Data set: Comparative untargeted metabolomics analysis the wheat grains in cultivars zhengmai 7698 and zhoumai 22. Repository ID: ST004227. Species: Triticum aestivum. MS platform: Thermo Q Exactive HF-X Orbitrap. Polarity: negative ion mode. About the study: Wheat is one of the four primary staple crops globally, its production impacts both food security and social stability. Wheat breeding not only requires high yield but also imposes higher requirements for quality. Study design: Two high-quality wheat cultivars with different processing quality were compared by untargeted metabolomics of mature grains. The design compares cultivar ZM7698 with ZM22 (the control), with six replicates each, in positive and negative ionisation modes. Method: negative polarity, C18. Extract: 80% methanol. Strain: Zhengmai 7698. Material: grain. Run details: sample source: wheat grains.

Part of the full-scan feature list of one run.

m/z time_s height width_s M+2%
453.265 577 4.9e6 5 -
1016.243 577 4.8e6 9 11
754.503 577 4.6e6 6 -
817.625 577 2.8e6 5 22
109.513 577 2.7e6 12 -
772.627 577 2.1e6 6 -
323.259 577 1.7e6 5 -
109.515 577 1.6e6 12 -
491.322 577 1.5e6 4 -
221.590 577 1.2e6 7 -
457.333 577 3.6e6 4 -
600.521 577 3.4e6 7 -
677.375 577 3.3e6 14 -
659.366 577 2.7e6 10 -
397.135 577 2.1e6 14 -
522.284 577 2.1e6 6 -
1152.218 577 2.1e6 8 -
109.624 577 1.6e6 11 -
104.401 577 1.4e6 12 -
1085.233 577 1.3e6 9 -
465.341 577 1.3e6 4 -
353.342 577 1.1e6 6 -
609.558 577 1.1e6 5 -
554.515 578 4.5e6 7 -
417.338 578 2.2e6 4 -
975.582 578 1.9e6 12 -
327.290 578 1.8e6 5 -
449.311 578 1.2e6 4 -
471.312 579 4.0e6 5 20
1039.579 579 2.0e6 4 -
299.259 579 1.2e6 4 -
365.246 579 1.1e6 4 -
278.221 579 1.4e6 4 -
345.205 580 1.9e6 5 -
297.243 581 5.1e6 6 -
1121.585 582 2.6e6 16 -
911.226 582 1.2e6 5 -
775.252 583 2.3e6 5 -
843.239 583 1.6e6 5 -
597.305 583 4.9e6 5 -
447.252 583 3.6e6 6 -
707.264 583 3.3e6 5 -
510.882 584 2.0e6 22 -
890.541 585 1.2e6 4 -
525.167 586 1.3e6 4 -
483.214 586 6.6e6 4 -
321.205 586 5.4e6 6 -
619.248 586 3.9e6 8 -
687.236 586 2.6e6 8 -
370.296 586 2.0e6 6 -
551.201 586 1.8e6 4 -
755.224 586 1.6e6 9 -
619.188 586 1.5e6 4 -
457.180 586 1.2e6 4 -
906.284 586 1.2e6 6 -
389.192 586 1.0e6 4 -
634.334 587 4.7e6 8 -
838.297 587 1.2e6 7 -
353.248 587 2.5e6 5 -
770.310 587 1.5e6 8 -
301.217 588 3.5e6 5 -
702.322 588 2.5e6 8 -
583.494 588 1.7e6 5 -
471.312 589 5.8e6 5 -
445.405 589 5.6e6 6 -
281.249 589 5.5e6 7 -
446.377 589 5.1e6 10 -
585.329 589 1.6e6 7 -
397.311 589 1.4e6 5 -
1423.886 589 1.1e6 5 -
514.893 589 6.7e6 22 -
754.503 589 5.7e6 6 10
271.228 589 3.1e6 8 -
589.426 589 2.6e6 6 -
299.259 589 2.5e6 5 -
367.264 589 2.3e6 5 -
152.995 589 2.2e6 8 -
459.348 589 1.9e6 6 -
477.224 589 1.6e6 8 -
1347.907 589 1.5e6 5 53
221.593 589 1.5e6 7 -
427.322 589 1.4e6 6 -
658.890 589 1.2e6 13 -
461.364 589 1.1e6 6 -
458.300 589 1.0e6 3 -
445.332 589 1.0e6 5 -
459.312 590 4.4e6 5 -
381.337 590 3.3e6 8 -
299.026 590 2.5e6 5 -
227.201 590 2.1e6 6 -
225.007 590 2.0e6 6 -
373.045 590 1.7e6 6 -
807.503 590 1.6e6 6 -
1004.623 590 1.5e6 5 -
796.631 590 1.2e6 6 -
491.410 590 1.0e6 9 -
495.310 590 1.3e6 3 -
816.621 591 7.1e6 7 19
712.493 591 4.5e6 13 -
265.148 591 4.2e6 14 -
